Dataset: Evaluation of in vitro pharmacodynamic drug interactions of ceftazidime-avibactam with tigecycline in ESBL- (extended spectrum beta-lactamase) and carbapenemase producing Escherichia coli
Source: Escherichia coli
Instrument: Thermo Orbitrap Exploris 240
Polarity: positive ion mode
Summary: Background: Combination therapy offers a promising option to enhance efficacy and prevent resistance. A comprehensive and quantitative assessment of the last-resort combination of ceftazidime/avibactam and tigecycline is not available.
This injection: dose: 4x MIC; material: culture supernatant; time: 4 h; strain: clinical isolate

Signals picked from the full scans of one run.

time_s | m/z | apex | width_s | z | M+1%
295 | 70.0650 | 5.6e6 | 3 | - | -
295 | 326.1473 | 2.7e6 | 8 | - | -
295 | 197.1283 | 1.4e6 | 11 | - | -
295 | 171.1126 | 1.2e6 | 14 | - | -
295 | 440.2134 | 9.2e5 | 14 | - | -
295 | 371.2647 | 8.8e5 | 12 | - | -
295 | 289.1950 | 7.4e5 | 17 | - | -
295 | 489.2549 | 6.6e5 | 9 | - | -
295 | 648.3108 | 5.7e5 | 12 | - | -
296 | 132.1225 | 2.7e6 | 9 | - | -
296 | 256.1695 | 2.5e6 | 5 | - | -
296 | 256.1854 | 2.0e6 | 9 | - | -
296 | 310.1733 | 9.6e5 | 13 | - | -
297 | 257.1738 | 4.4e6 | 8 | 1 | 12
297 | 291.1335 | 1.6e6 | 12 | - | -
297 | 143.1177 | 6.1e5 | 19 | - | -
297 | 64.0445 | 6.0e5 | 7 | - | -
297 | 196.1170 | 5.8e5 | 9 | - | -
298 | 288.1915 | 4.6e6 | 16 | - | -
298 | 503.2705 | 3.1e6 | 15 | 1 | 27
298 | 105.0697 | 1.3e6 | 27 | - | -
298 | 626.3975 | 1.3e6 | 7 | 1 | 30
298 | 373.2554 | 8.8e5 | 7 | - | -
298 | 642.3486 | 8.4e5 | 10 | - | -
298 | 408.1876 | 7.5e5 | 6 | - | -
298 | 608.3643 | 6.3e5 | 19 | - | -
299 | 234.1487 | 4.7e6 | 26 | - | -
299 | 380.2176 | 3.3e6 | 10 | 1 | 25
299 | 334.1757 | 2.3e6 | 26 | 1 | 25
299 | 492.2122 | 2.1e6 | 8 | 1 | 43
299 | 564.3383 | 9.4e5 | 13 | - | -
299 | 447.2023 | 8.6e5 | 9 | - | -
299 | 388.1975 | 7.3e5 | 7 | - | -
299 | 563.3536 | 6.9e5 | 8 | - | -
299 | 636.3592 | 6.3e5 | 21 | - | -
299 | 186.1123 | 5.7e5 | 18 | - | -
300 | 87.0933 | 1.7e6 | 14 | - | -
300 | 591.2805 | 1.4e6 | 8 | - | -
300 | 374.1473 | 1.0e6 | 9 | - | -
300 | 319.1158 | 7.5e5 | 11 | - | -
300 | 578.3205 | 6.3e5 | 8 | - | -
300 | 358.1736 | 6.0e5 | 5 | - | -
301 | 158.1174 | 3.1e6 | 38 | - | -
301 | 598.3223 | 1.4e6 | 13 | 1 | 40
301 | 393.2104 | 1.1e6 | 12 | - | -
301 | 599.3753 | 1.0e6 | 18 | - | -
301 | 388.1300 | 1.0e6 | 10 | - | -
301 | 330.2020 | 9.6e5 | 16 | - | -
301 | 367.1050 | 9.0e5 | 7 | - | -
301 | 557.2960 | 8.8e5 | 8 | - | -
301 | 321.1554 | 7.8e5 | 23 | - | -
301 | 254.2149 | 7.8e5 | 10 | - | -
302 | 200.1643 | 3.8e6 | 20 | - | -
302 | 72.0806 | 2.4e6 | 9 | - | -
302 | 195.1126 | 2.4e6 | 12 | - | -
302 | 409.1843 | 2.1e6 | 11 | - | -
302 | 336.1914 | 2.1e6 | 10 | 1 | 20
302 | 293.1604 | 8.9e5 | 11 | - | -
302 | 63.5405 | 7.9e5 | 6 | - | -
303 | 132.0986 | 6.7e6 | 10 | - | -
303 | 255.1582 | 5.8e6 | 12 | 1 | 10
303 | 228.4185 | 9.0e5 | 9 | - | -
304 | 633.3593 | 2.7e6 | 10 | 1 | 48
304 | 372.2319 | 2.3e6 | 16 | - | -
304 | 624.3816 | 2.0e6 | 9 | - | -
304 | 132.1096 | 9.2e5 | 11 | - | -
304 | 235.1520 | 8.1e5 | 20 | - | -
305 | 230.1860 | 3.7e6 | 10 | 1 | 17
305 | 74.0599 | 3.2e6 | 7 | - | -
305 | 580.3333 | 1.8e6 | 36 | 1 | 32
305 | 160.1079 | 1.2e6 | 9 | - | -
305 | 582.2948 | 1.1e6 | 11 | 1 | 37
305 | 725.3386 | 1.1e6 | 6 | 1 | 26
305 | 281.0984 | 1.0e6 | 11 | - | -
305 | 254.1050 | 8.3e5 | 9 | - | -
305 | 63.5406 | 7.6e5 | 7 | - | -
305 | 84.0806 | 7.3e5 | 12 | - | -
306 | 257.1857 | 5.7e5 | 59 | - | -
306 | 371.2398 | 2.8e6 | 11 | - | -
306 | 254.2168 | 6.9e5 | 5 | - | -
307 | 390.1690 | 1.6e6 | 14 | 1 | 25
308 | 302.2070 | 1.7e6 | 12 | - | -
308 | 372.1763 | 1.6e6 | 45 | - | -
309 | 428.2499 | 1.6e6 | 12 | 1 | 21
309 | 322.1757 | 1.1e6 | 8 | - | -
310 | 90.0548 | 3.5e6 | 35 | - | -
310 | 120.0653 | 1.1e6 | 48 | - | -
310 | 397.2554 | 1.1e6 | 8 | 1 | 21
310 | 117.1021 | 7.4e5 | 13 | - | -
311 | 74.0599 | 5.4e6 | 6 | 1 | 4
311 | 646.3913 | 1.3e6 | 8 | - | -
311 | 299.2326 | 1.1e6 | 28 | - | -
312 | 440.2500 | 1.1e6 | 13 | - | -
312 | 458.2281 | 9.4e5 | 8 | 1 | 23
312 | 243.1160 | 6.0e5 | 7 | - | -
313 | 90.0548 | 3.5e6 | 35 | - | -
313 | 240.1453 | 2.8e6 | 8 | 1 | 10
313 | 181.0970 | 8.8e5 | 15 | - | -
313 | 625.3368 | 8.8e5 | 9 | 1 | 33
314 | 259.1438 | 1.7e6 | 9 | - | -
